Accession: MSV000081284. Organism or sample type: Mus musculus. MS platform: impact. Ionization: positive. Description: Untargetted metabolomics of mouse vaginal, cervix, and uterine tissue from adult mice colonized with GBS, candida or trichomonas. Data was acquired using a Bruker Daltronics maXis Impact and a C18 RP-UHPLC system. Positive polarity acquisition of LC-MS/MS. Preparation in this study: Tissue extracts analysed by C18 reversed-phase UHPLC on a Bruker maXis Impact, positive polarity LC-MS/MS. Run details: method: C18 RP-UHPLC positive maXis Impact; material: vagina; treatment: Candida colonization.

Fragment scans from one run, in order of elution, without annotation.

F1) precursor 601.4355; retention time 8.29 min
strong (>30%): 117.0935 175.1359 389.2592 447.3019 505.3432
medium (5-30%): 157.1251 233.1789 313.2042 331.2141 371.2497 429.2923 487.3345 545.3755 563.3865

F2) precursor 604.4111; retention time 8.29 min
strong (>30%): 604.4114
medium (5-30%): 117.0929 175.1356 389.2581 447.3014 505.3450
weak (<5%): 233.1786 313.2029 331.2161 371.2487 390.2624 563.3875 601.4038 601.7397

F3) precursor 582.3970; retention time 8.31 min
strong (>30%): 582.3988
weak (<5%): 157.1239 184.0770 301.2194 361.2368 496.3471 532.3516 532.8559 561.3749 561.8723 579.3936 579.8903 580.3843

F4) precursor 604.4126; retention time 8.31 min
strong (>30%): 604.4122
medium (5-30%): 117.0932 175.1351 313.2035 331.2147 389.2594 447.3018 505.3459 563.3899 601.4027
weak (<5%): 233.1794 371.2471 429.2906 601.7401

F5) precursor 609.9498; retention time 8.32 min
strong (>30%): 117.0927 175.1365 184.0764 313.2068 331.2134 339.2921 389.2609 447.3010 505.3477 563.3882 606.4135 607.3985
medium (5-30%): 233.1797 371.2471

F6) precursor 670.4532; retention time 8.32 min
strong (>30%): 670.4537
weak (<5%): 117.0565 117.0933 157.1242 184.0771 337.2086 339.2270 641.4490 641.9521 642.4545 667.4292 667.5431 668.4559 668.5443

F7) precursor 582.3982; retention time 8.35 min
strong (>30%): 582.3988
weak (<5%): 117.0926 157.1265 184.0764 301.2184 506.3755 532.3527 561.3745 561.8722 579.3932 579.8909

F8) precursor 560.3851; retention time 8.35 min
strong (>30%): 560.3849
weak (<5%): 301.2177 302.2222 519.2725 539.3578 539.8652 557.3736 557.7112 557.8768 558.0449 558.3762

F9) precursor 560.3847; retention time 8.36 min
strong (>30%): 560.3848
weak (<5%): 301.2171 302.2238 478.3337 519.2715 520.2763 539.3607 539.8580 540.3630 557.3763 557.7101 557.8755 558.0394 558.3751

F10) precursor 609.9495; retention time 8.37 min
strong (>30%): 115.0783 117.0932 175.1364 331.2137 389.2581 447.2992 448.2997 505.3448 563.3860 606.4151 606.9107 607.3790 607.8701 608.3821

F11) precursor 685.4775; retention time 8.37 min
strong (>30%): 685.4761
medium (5-30%): 335.2255 683.4629
weak (<5%): 117.0939 157.1256 175.1366 184.0745 317.2135 336.2267 373.2408 375.2562 391.2510 681.9409 682.4404

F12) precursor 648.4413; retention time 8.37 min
strong (>30%): 648.4413
medium (5-30%): 612.4261 612.9311 613.4341 645.4332 646.4371 646.7260
weak (<5%): 117.0566 184.0767 371.2670 380.2797 613.9310 646.0611 646.3831

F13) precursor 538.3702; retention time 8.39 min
strong (>30%): 538.3705
weak (<5%): 157.1274 329.0985 337.2112 355.2185 478.3404 497.2935 502.3383 503.3441 506.3707 517.3456 535.3627 535.8667 536.3666

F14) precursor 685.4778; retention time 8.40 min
strong (>30%): 685.4770
weak (<5%): 157.1246 175.1369 184.0774 317.2132 335.2280 336.2285 373.2421 375.2605 391.2513 681.9410 682.4473 683.3790 683.4616

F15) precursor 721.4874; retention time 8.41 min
strong (>30%): 721.4881
medium (5-30%): 184.0767 361.2797 542.5035 666.4974
weak (<5%): 146.9853 157.1254 362.2850 364.2683 543.5055 667.5009 718.4677 719.4388 719.4895

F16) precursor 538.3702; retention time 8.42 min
strong (>30%): 538.3700
weak (<5%): 337.2114 502.3467 517.3465 517.8459 535.3654 535.8603

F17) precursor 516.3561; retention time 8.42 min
strong (>30%): 516.3565
weak (<5%): 362.7658 371.2698 495.3329 495.8344 513.3437 513.8498 514.3241

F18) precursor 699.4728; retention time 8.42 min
strong (>30%): 184.0763 699.4730
weak (<5%): 125.0018 185.0800 695.7634 696.0962 696.4297

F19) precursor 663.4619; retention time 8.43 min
strong (>30%): 663.4630
weak (<5%): 99.0812 117.0559 117.0935 133.0890 157.1243 175.1361 184.0750 353.2402 660.1194 660.4507 661.4081 661.4695 661.7466

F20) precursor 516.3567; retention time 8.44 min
strong (>30%): 516.3568
weak (<5%): 495.3338 495.8348 513.3480 513.8502 514.3210

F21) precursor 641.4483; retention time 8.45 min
strong (>30%): 641.4486
weak (<5%): 117.0935 175.1353 639.4062

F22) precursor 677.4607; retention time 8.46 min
strong (>30%): 677.4603
medium (5-30%): 641.4506
weak (<5%): 99.0825 157.1245 184.0769 215.1696 641.9507 642.4495 674.1129 674.1635 674.4456 674.7799 675.4178 675.4614

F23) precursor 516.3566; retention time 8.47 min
strong (>30%): 516.3570
weak (<5%): 495.3333 495.8355 513.3471

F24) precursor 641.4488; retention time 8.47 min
strong (>30%): 641.4493
weak (<5%): 117.0929 639.4105

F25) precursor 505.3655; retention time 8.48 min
strong (>30%): 157.1254 371.2462 429.2912
medium (5-30%): 99.0821 115.0776 158.1283 215.1684 295.1939 353.2365 372.2518 411.2815 430.2952 469.3210 487.3337

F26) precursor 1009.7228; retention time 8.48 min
strong (>30%): 1009.7234
weak (<5%): 1010.1353

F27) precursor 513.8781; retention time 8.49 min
strong (>30%): 495.3329 495.8353
medium (5-30%): 99.0837 115.0771 157.1250 203.1176 347.1819 371.2672 429.2897 496.3347

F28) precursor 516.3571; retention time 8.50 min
strong (>30%): 516.3571
weak (<5%): 495.3341 495.8355 513.3491

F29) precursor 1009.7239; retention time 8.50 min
strong (>30%): 1009.7236

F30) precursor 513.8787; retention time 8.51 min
strong (>30%): 495.3322 495.8356
medium (5-30%): 99.0829 157.1250 203.1150 353.2368 371.2666 429.2905 447.2968 496.3352

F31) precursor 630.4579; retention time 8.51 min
strong (>30%): 117.0931 175.1361 233.1792 313.2054 389.2590 447.3025 505.3441
medium (5-30%): 255.1612 331.2145 371.2497 429.2919 487.3348 563.3875 621.4270

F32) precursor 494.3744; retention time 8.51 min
strong (>30%): 115.0776 117.0927 157.1255 175.1364
medium (5-30%): 59.0537 85.1052 99.0813 118.0981 184.0779 492.3299 492.4074

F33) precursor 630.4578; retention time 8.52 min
strong (>30%): 117.0929 175.1365 233.1789 389.2592 447.3016 505.3449 563.3880
medium (5-30%): 81.0330 255.1623 313.2054 331.2143 371.2461 487.3356 621.4316

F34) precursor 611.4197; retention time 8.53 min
strong (>30%): 611.4199
weak (<5%): 157.1258 327.2347 328.2367 561.3769 561.8792 590.3959 590.9020 608.3811 609.4012

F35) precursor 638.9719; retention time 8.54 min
strong (>30%): 117.0932 175.1358 389.2598 635.4268 635.7608 636.0510 636.0944 636.3867 636.7223 637.0566 637.3934
medium (5-30%): 447.3016 505.3455 636.4222

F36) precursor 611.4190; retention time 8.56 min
strong (>30%): 611.4194
weak (<5%): 157.1234 590.3915 590.8976 591.4043 608.3926

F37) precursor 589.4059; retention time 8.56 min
strong (>30%): 589.4065
weak (<5%): 157.1254 568.3828 568.8866 586.3902 587.4062

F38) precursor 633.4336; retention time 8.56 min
strong (>30%): 633.4332
medium (5-30%): 117.0932 175.1361 313.2039 389.2593 447.3019 505.3441 563.3894 621.4311 630.4213 630.7561
weak (<5%): 233.1794 331.2145 630.0908

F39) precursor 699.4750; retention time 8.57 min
strong (>30%): 184.0765 699.4744
weak (<5%): 117.0576 125.0021 185.0797 670.4738

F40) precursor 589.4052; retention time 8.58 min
strong (>30%): 589.4057
weak (<5%): 157.1246 568.3802 568.8828 586.3944

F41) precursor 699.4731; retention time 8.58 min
strong (>30%): 184.0766 699.4736
weak (<5%): 125.0014 185.0799 696.4360

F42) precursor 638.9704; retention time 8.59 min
strong (>30%): 117.0929 447.2985 505.3453 563.3845 635.4269 635.7629 636.0482 636.0932 636.3914 636.4290 636.7197 637.0591 637.3898
medium (5-30%): 175.1349

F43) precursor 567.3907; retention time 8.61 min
strong (>30%): 567.3918
weak (<5%): 546.3694 546.8752

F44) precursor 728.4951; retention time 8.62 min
strong (>30%): 728.4955
medium (5-30%): 184.0764 542.5020 666.4965 725.5127 725.5706 725.8484 726.1824
weak (<5%): 361.2817 543.5063 667.4982 692.4859 726.5223 726.5752

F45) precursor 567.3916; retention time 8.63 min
strong (>30%): 567.3917
weak (<5%): 157.1244 546.3679 546.8672

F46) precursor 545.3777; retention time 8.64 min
strong (>30%): 545.3781
weak (<5%): 524.3545 524.8547

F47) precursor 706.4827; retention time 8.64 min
strong (>30%): 184.0763 706.4821
medium (5-30%): 185.0798
weak (<5%): 125.0013 670.4703 670.9736

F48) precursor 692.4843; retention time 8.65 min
strong (>30%): 692.4840
medium (5-30%): 689.5067
weak (<5%): 99.0829 117.0940 157.1245 175.1355 184.0777 671.0781 689.1179 690.0922 690.4280 690.5146 690.7607 690.9796

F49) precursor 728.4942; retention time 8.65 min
strong (>30%): 728.4957
medium (5-30%): 184.0762 542.4997 666.4977 725.5148 725.8480 726.1816
weak (<5%): 362.2849 543.5057 667.5004 692.4805 725.4546 725.5670 726.5180

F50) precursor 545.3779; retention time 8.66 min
strong (>30%): 545.3786
weak (<5%): 524.3546 524.8552

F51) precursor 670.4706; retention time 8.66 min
strong (>30%): 670.4711
weak (<5%): 669.4513 669.7832 669.9130 670.0771 670.1174 670.7477

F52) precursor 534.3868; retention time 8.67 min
strong (>30%): 157.1251 371.2473
medium (5-30%): 99.0826 115.0769 117.0925 158.1289 215.1671 295.1935 353.2375 411.2803 429.2907 469.3214 487.3350 527.3665

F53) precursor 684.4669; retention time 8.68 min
strong (>30%): 684.4684
weak (<5%): 99.0814 117.0932 157.1255 175.1362 317.2121 389.2460 663.4496 680.9147 681.0901 681.1750 681.4267 681.6865 682.4018

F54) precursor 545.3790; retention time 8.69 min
strong (>30%): 545.3788
weak (<5%): 524.3544 524.8566

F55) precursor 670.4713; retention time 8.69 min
strong (>30%): 670.4714
weak (<5%): 669.4531 669.7823 670.1180 670.7491 670.8138

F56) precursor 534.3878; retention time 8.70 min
strong (>30%): 157.1253 371.2478 429.2918
medium (5-30%): 99.0829 115.0768 158.1288 215.1677 295.1943 353.2379 372.2507 411.2811 469.3247 487.3350 527.3673

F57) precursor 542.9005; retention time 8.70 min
strong (>30%): 524.3543 524.8576
medium (5-30%): 99.0831 115.0777 157.1252 215.1674 353.2375 371.2467 429.2905 525.3583 539.8820

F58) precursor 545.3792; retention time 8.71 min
strong (>30%): 545.3792
weak (<5%): 524.3556 524.8569

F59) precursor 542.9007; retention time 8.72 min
strong (>30%): 157.1252 524.3558 524.8572
medium (5-30%): 99.0829 115.0773 215.1678 371.2472 429.2899 525.3577

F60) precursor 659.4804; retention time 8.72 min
strong (>30%): 117.0934 175.1361 389.2608 447.3018 656.0739 656.4067 656.7426
medium (5-30%): 233.1794 313.2044 331.2159 371.2477 505.3456 563.3906 621.4323
